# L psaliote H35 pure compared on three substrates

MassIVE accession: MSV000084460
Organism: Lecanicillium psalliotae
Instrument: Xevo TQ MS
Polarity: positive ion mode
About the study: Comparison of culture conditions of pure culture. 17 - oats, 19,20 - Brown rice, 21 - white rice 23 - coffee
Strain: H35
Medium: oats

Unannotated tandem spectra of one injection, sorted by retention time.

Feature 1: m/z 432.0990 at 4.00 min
MZ=246.0396|INT=5;
MZ=250.0706|INT=16;
MZ=253.1928|INT=4;
MZ=271.2044|INT=6;
MZ=272.0197|INT=4;
MZ=274.0335|INT=13;
MZ=275.1744|INT=18;
MZ=288.0859|INT=9;
MZ=303.0857|INT=19;
MZ=303.1694|INT=12;
MZ=304.0908|INT=5;
MZ=321.1804|INT=15;
MZ=367.0796|INT=5;
MZ=371.1095|INT=5;
MZ=372.1083|INT=7;
MZ=383.0776|INT=5;
MZ=387.1075|INT=11;
MZ=400.1026|INT=100;
MZ=401.1077|INT=27;
MZ=402.1073|INT=6;
MZ=415.1031|INT=27;
MZ=416.1033|INT=8

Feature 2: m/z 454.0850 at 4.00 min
MZ=165.1308|INT=23;
MZ=167.0608|INT=87;
MZ=185.0746|INT=48;
MZ=243.0656|INT=93;
MZ=265.1535|INT=25;
MZ=272.0514|INT=88;
MZ=281.1534|INT=23;
MZ=283.1655|INT=22;
MZ=300.1177|INT=72;
MZ=412.0905|INT=26;
MZ=412.1070|INT=28;
MZ=413.2338|INT=72;
MZ=419.2524|INT=34;
MZ=421.2755|INT=33;
MZ=422.0814|INT=100;
MZ=423.0825|INT=33;
MZ=435.2334|INT=23;
MZ=435.2601|INT=44;
MZ=436.1727|INT=30;
MZ=437.2660|INT=94;
MZ=439.2676|INT=24;
MZ=439.2899|INT=38

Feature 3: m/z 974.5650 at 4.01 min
MZ=183.1493|INT=16;
MZ=216.1014|INT=14;
MZ=233.1272|INT=26;
MZ=294.1793|INT=41;
MZ=312.1914|INT=13;
MZ=330.1812|INT=100;
MZ=331.1827|INT=19;
MZ=441.2506|INT=18;
MZ=459.2552|INT=24;
MZ=480.2599|INT=10;
MZ=498.2726|INT=15;
MZ=516.2611|INT=30;
MZ=517.2606|INT=11;
MZ=583.3351|INT=15;
MZ=599.3351|INT=19;
MZ=601.3108|INT=11;
MZ=617.3433|INT=69;
MZ=618.3456|INT=23;
MZ=627.3313|INT=47;
MZ=628.3345|INT=15;
MZ=645.3375|INT=56;
MZ=646.3361|INT=15

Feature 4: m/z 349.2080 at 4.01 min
MZ=190.1237|INT=10;
MZ=227.1065|INT=11;
MZ=232.1339|INT=28;
MZ=238.1108|INT=10;
MZ=250.1077|INT=10;
MZ=250.1438|INT=15;
MZ=257.1170|INT=75;
MZ=258.1278|INT=29;
MZ=259.1112|INT=9;
MZ=268.1209|INT=31;
MZ=275.1266|INT=13;
MZ=280.1197|INT=51;
MZ=287.1277|INT=57;
MZ=288.1363|INT=23;
MZ=289.1267|INT=38;
MZ=298.1299|INT=100;
MZ=304.0639|INT=11;
MZ=310.1286|INT=42;
MZ=312.0838|INT=42;
MZ=328.1399|INT=11;
MZ=331.2368|INT=72;
MZ=332.2380|INT=15

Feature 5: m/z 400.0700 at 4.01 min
MZ=167.0599|INT=26;
MZ=230.0438|INT=29;
MZ=267.1744|INT=55;
MZ=268.1763|INT=43;
MZ=288.0865|INT=43;
MZ=314.1156|INT=25;
MZ=316.0795|INT=31;
MZ=354.2387|INT=80;
MZ=356.1270|INT=73;
MZ=357.0964|INT=51;
MZ=358.1222|INT=27;
MZ=359.1629|INT=23;
MZ=360.0700|INT=44;
MZ=361.0696|INT=37;
MZ=382.0898|INT=39;
MZ=382.2047|INT=24;
MZ=382.2948|INT=100;
MZ=383.0427|INT=41;
MZ=383.2151|INT=33;
MZ=383.3015|INT=25;
MZ=385.0764|INT=38;
MZ=385.2418|INT=27

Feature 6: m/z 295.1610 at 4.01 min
MZ=147.1168|INT=17;
MZ=223.1495|INT=10;
MZ=229.1004|INT=9;
MZ=238.1104|INT=71;
MZ=245.1162|INT=12;
MZ=251.1447|INT=9;
MZ=251.1820|INT=15;
MZ=257.1168|INT=27;
MZ=259.1128|INT=9;
MZ=263.1779|INT=12;
MZ=268.1202|INT=100;
MZ=276.0824|INT=8;
MZ=277.0764|INT=9;
MZ=277.1868|INT=9;
MZ=277.2024|INT=15;
MZ=278.1987|INT=9;
MZ=279.2110|INT=9;
MZ=281.1929|INT=10

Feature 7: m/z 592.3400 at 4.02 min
MZ=159.0898|INT=21;
MZ=213.0840|INT=27;
MZ=216.1000|INT=22;
MZ=253.1978|INT=100;
MZ=254.1977|INT=26;
MZ=271.2115|INT=64;
MZ=341.1885|INT=21;
MZ=378.1265|INT=22;
MZ=433.2593|INT=27;
MZ=435.0696|INT=20;
MZ=437.0909|INT=33;
MZ=462.3098|INT=43;
MZ=517.3168|INT=34;
MZ=535.1670|INT=25;
MZ=548.2521|INT=23;
MZ=552.0321|INT=21;
MZ=562.1498|INT=23;
MZ=574.3321|INT=25;
MZ=575.3476|INT=84;
MZ=575.3730|INT=32;
MZ=576.1436|INT=41;
MZ=576.3535|INT=36

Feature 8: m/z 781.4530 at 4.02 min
MZ=85.0276|INT=27;
MZ=100.0247|INT=31;
MZ=109.0665|INT=22;
MZ=166.0529|INT=21;
MZ=170.0574|INT=29;
MZ=183.1483|INT=21;
MZ=248.0918|INT=40;
MZ=253.1960|INT=100;
MZ=266.0976|INT=21;
MZ=271.2084|INT=39;
MZ=354.1008|INT=20;
MZ=415.1468|INT=30;
MZ=474.1776|INT=25;
MZ=493.1478|INT=23;
MZ=493.2332|INT=23;
MZ=518.1439|INT=20;
MZ=605.3250|INT=22;
MZ=748.2896|INT=22;
MZ=749.2606|INT=24;
MZ=763.4376|INT=25;
MZ=764.3875|INT=25;
MZ=764.4329|INT=31

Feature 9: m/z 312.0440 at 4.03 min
MZ=133.1006|INT=41;
MZ=149.1328|INT=49;
MZ=157.1031|INT=45;
MZ=180.0813|INT=49;
MZ=185.0968|INT=48;
MZ=186.1380|INT=38;
MZ=211.1034|INT=38;
MZ=213.1100|INT=42;
MZ=249.1355|INT=39;
MZ=249.1566|INT=59;
MZ=251.1786|INT=65;
MZ=253.1550|INT=46;
MZ=258.0781|INT=39;
MZ=267.1681|INT=55;
MZ=267.2105|INT=35;
MZ=277.1924|INT=37;
MZ=286.0640|INT=36;
MZ=288.0609|INT=38;
MZ=294.1890|INT=51;
MZ=295.2065|INT=100;
MZ=297.1288|INT=46

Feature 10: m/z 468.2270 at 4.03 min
MZ=275.1742|INT=62;
MZ=276.1779|INT=12;
MZ=300.1198|INT=14;
MZ=303.1698|INT=29;
MZ=353.2299|INT=54;
MZ=355.1633|INT=48;
MZ=366.1364|INT=9;
MZ=409.2542|INT=100;
MZ=410.2591|INT=24;
MZ=422.2418|INT=13;
MZ=423.2445|INT=9;
MZ=435.2417|INT=13;
MZ=435.2708|INT=10;
MZ=440.1780|INT=10;
MZ=449.2327|INT=10;
MZ=449.3086|INT=10;
MZ=450.2324|INT=15;
MZ=451.2341|INT=14;
MZ=451.2675|INT=10;
MZ=451.3121|INT=9;
MZ=453.2412|INT=10;
MZ=453.2664|INT=14

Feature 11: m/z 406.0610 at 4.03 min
MZ=111.0566|INT=34;
MZ=159.1152|INT=25;
MZ=277.1569|INT=20;
MZ=286.0579|INT=19;
MZ=319.2019|INT=31;
MZ=346.1256|INT=20;
MZ=347.1936|INT=100;
MZ=348.2003|INT=20;
MZ=367.1791|INT=42;
MZ=367.1967|INT=62;
MZ=369.1443|INT=19;
MZ=380.1091|INT=21;
MZ=387.2643|INT=44;
MZ=388.2060|INT=31;
MZ=388.2263|INT=20;
MZ=388.2440|INT=36;
MZ=388.2596|INT=53;
MZ=389.2094|INT=21;
MZ=389.2386|INT=21;
MZ=389.2643|INT=33;
MZ=390.2220|INT=29;
MZ=391.2591|INT=40

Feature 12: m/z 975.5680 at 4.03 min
MZ=183.1503|INT=24;
MZ=216.1023|INT=18;
MZ=233.1297|INT=28;
MZ=294.1816|INT=50;
MZ=312.1920|INT=17;
MZ=330.1823|INT=100;
MZ=331.1842|INT=23;
MZ=441.2484|INT=29;
MZ=459.2608|INT=20;
MZ=498.2722|INT=14;
MZ=516.2609|INT=33;
MZ=517.2662|INT=12;
MZ=583.3419|INT=17;
MZ=599.3306|INT=22;
MZ=600.3268|INT=13;
MZ=601.3113|INT=14;
MZ=617.3431|INT=65;
MZ=618.3478|INT=33;
MZ=627.3301|INT=56;
MZ=628.3321|INT=27;
MZ=645.3397|INT=62;
MZ=646.3435|INT=28
